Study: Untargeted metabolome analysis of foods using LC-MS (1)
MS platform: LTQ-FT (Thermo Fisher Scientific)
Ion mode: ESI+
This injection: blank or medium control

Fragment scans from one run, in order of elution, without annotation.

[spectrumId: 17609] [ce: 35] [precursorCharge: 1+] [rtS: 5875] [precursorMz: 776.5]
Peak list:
759.3 = 100,
758.5 = 14,
661.5 = 3,
655.3 = 98,
611.2 = 5,
567.1 = 5,
551.4 = 19,
507.1 = 4,
477.2 = 4,
329.4 = 10

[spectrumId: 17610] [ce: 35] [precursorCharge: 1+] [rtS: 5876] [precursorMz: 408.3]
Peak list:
391.3 = 24,
390.4 = 100,
377.4 = 42,
370.9 = 12,
359.1 = 15,
341.0 = 17,
337.4 = 19,
307.5 = 11,
286.8 = 18,
183.1 = 11

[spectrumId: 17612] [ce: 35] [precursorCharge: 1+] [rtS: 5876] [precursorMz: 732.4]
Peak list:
716.2 = 46,
715.3 = 100,
612.3 = 28,
611.2 = 50

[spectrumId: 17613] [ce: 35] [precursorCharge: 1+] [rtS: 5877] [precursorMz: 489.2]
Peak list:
471.3 = 91,
457.1 = 34,
431.5 = 20,
428.2 = 27,
383.1 = 100,
369.1 = 43,
311.0 = 18,
281.2 = 30,
257.1 = 18,
229.0 = 22

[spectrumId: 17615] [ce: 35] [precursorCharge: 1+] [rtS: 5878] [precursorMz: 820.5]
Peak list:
808.8 = 18,
803.9 = 11,
803.2 = 100,
801.6 = 15,
699.3 = 79,
633.8 = 11,
611.2 = 12,
595.6 = 19,
329.3 = 14,
247.1 = 19

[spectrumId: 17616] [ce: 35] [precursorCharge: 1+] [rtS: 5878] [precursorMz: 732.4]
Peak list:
716.2 = 69,
715.2 = 100,
612.2 = 39,
611.2 = 79,
524.2 = 6,
521.2 = 5,
508.3 = 4,
507.4 = 5,
388.6 = 3,
329.4 = 4

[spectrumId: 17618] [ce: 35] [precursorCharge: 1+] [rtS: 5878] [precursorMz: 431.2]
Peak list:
413.3 = 73,
397.5 = 100,
390.4 = 53,
385.5 = 59,
357.3 = 58,
343.2 = 79,
329.0 = 41,
274.7 = 37,
255.3 = 43,
219.2 = 60

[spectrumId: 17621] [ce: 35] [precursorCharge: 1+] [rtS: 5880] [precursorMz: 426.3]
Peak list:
408.7 = 53,
407.9 = 77,
395.7 = 74,
379.9 = 43,
339.4 = 88,
276.2 = 100,
253.4 = 61,
245.5 = 62,
163.5 = 40,
154.9 = 44

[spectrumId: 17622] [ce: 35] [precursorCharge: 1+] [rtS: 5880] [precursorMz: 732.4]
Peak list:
716.3 = 56,
715.2 = 100,
612.2 = 39,
611.2 = 66,
508.3 = 4,
507.2 = 4,
506.0 = 5

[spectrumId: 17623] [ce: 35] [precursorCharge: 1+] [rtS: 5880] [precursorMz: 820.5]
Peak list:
803.3 = 100,
784.7 = 4,
748.5 = 4,
699.4 = 48,
690.3 = 5,
595.1 = 4,
521.2 = 6,
477.4 = 8,
329.0 = 4,
267.3 = 5

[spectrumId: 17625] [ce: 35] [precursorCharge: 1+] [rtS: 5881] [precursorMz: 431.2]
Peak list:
399.2 = 40,
388.0 = 30,
355.4 = 34,
329.2 = 100,
311.5 = 31,
309.1 = 33,
300.9 = 47,
287.1 = 56,
283.1 = 39,
281.4 = 33

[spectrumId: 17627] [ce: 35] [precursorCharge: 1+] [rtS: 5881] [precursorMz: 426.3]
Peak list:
409.3 = 19,
408.7 = 15,
408.0 = 100,
395.2 = 18,
381.3 = 22,
379.8 = 17,
377.4 = 12,
281.2 = 33,
265.3 = 11,
195.3 = 11

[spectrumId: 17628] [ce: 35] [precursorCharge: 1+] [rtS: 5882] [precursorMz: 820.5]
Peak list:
803.3 = 100,
801.0 = 8,
785.3 = 10,
699.4 = 34,
698.7 = 12,
357.5 = 7,
354.8 = 7,
353.4 = 5,
329.0 = 7,
309.3 = 6

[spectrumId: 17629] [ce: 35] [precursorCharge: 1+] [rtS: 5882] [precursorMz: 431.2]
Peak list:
413.3 = 84,
407.0 = 45,
397.5 = 86,
389.7 = 100,
371.5 = 44,
347.2 = 38,
343.0 = 44,
329.0 = 68,
180.9 = 53,
148.4 = 76

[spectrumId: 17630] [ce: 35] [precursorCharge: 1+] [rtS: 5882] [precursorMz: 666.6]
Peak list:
649.4 = 33,
631.8 = 34,
621.3 = 35,
586.7 = 20,
499.4 = 21,
483.4 = 21,
417.6 = 100,
399.1 = 66,
361.4 = 20,
275.0 = 38

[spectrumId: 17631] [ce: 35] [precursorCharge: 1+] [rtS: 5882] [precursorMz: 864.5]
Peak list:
847.5 = 100,
846.8 = 42,
774.1 = 15,
743.7 = 22,
742.9 = 87,
609.0 = 8,
373.4 = 9,
364.2 = 9,
329.3 = 16,
295.4 = 10

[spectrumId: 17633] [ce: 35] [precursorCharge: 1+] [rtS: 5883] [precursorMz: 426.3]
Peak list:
409.3 = 42,
408.3 = 100,
407.2 = 29,
385.3 = 17,
358.3 = 23,
339.3 = 48,
326.9 = 16,
313.6 = 15,
221.6 = 15,
214.9 = 31

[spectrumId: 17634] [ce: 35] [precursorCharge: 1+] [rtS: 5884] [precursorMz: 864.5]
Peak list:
847.4 = 100,
846.7 = 19,
743.3 = 51,
742.7 = 19,
734.7 = 10,
699.7 = 8,
567.3 = 9,
523.1 = 6,
477.5 = 6,
308.9 = 9

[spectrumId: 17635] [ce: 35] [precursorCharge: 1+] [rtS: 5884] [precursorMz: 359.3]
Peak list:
341.3 = 100,
313.1 = 3,
297.7 = 4,
265.2 = 12,
251.2 = 61,
247.2 = 5,
190.9 = 6,
183.2 = 5

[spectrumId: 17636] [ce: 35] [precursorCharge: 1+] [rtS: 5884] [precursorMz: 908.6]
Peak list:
891.2 = 100,
873.5 = 7,
815.7 = 10,
787.3 = 88,
715.3 = 9,
611.2 = 9,
592.3 = 6,
504.9 = 7,
355.4 = 7,
283.6 = 28

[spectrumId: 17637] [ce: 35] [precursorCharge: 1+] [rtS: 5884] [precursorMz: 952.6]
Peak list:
936.0 = 100,
935.2 = 65,
907.8 = 24,
894.8 = 13,
831.3 = 66,
727.0 = 22,
697.6 = 21,
477.2 = 22,
353.1 = 15,
329.1 = 20

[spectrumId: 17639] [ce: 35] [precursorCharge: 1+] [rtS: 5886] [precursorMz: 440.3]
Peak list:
423.0 = 21,
422.0 = 100,
405.1 = 13,
404.3 = 19,
391.1 = 12,
368.6 = 10,
357.2 = 8,
313.2 = 8,
187.0 = 10,
169.0 = 10

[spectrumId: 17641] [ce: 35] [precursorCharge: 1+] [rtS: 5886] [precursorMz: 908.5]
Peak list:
891.4 = 100,
845.9 = 29,
787.4 = 86,
637.1 = 42,
580.5 = 33,
521.3 = 36,
477.2 = 36,
397.5 = 29,
375.5 = 36,
329.3 = 36

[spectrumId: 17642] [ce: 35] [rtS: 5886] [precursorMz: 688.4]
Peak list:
671.8 = 4,
671.1 = 100,
567.3 = 48,
463.1 = 15

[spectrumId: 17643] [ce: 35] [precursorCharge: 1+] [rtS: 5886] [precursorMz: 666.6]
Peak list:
649.4 = 100,
625.7 = 14,
602.3 = 40,
495.2 = 13,
469.5 = 15,
439.1 = 24,
432.8 = 20,
385.3 = 28,
384.1 = 20,
345.6 = 13

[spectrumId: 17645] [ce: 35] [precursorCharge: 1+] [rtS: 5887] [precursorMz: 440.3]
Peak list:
423.6 = 89,
422.3 = 100,
385.9 = 38,
359.5 = 39,
339.4 = 31,
299.0 = 41,
293.1 = 45,
281.3 = 91,
275.3 = 32,
225.3 = 44

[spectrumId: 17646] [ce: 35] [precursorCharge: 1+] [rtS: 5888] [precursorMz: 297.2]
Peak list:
281.1 = 7,
279.2 = 100,
261.4 = 6,
255.1 = 9,
239.1 = 24,
237.5 = 6,
235.2 = 5,
233.7 = 6,
225.5 = 7,
197.1 = 33

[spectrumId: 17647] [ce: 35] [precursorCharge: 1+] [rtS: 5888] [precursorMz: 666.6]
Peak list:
648.7 = 100,
630.7 = 82,
625.5 = 18,
581.7 = 34,
568.8 = 47,
290.1 = 81,
256.2 = 17

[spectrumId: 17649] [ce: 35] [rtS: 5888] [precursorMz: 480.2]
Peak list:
463.3 = 100,
462.4 = 34,
461.6 = 23,
449.1 = 21,
444.7 = 15,
403.6 = 18,
376.2 = 32,
322.2 = 23,
321.2 = 21,
311.1 = 19

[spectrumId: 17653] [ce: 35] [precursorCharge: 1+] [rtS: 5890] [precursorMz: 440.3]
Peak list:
423.1 = 38,
422.1 = 77,
409.5 = 40,
405.0 = 100,
404.2 = 72,
399.3 = 60,
387.1 = 67,
373.1 = 31,
365.5 = 32,
244.1 = 85
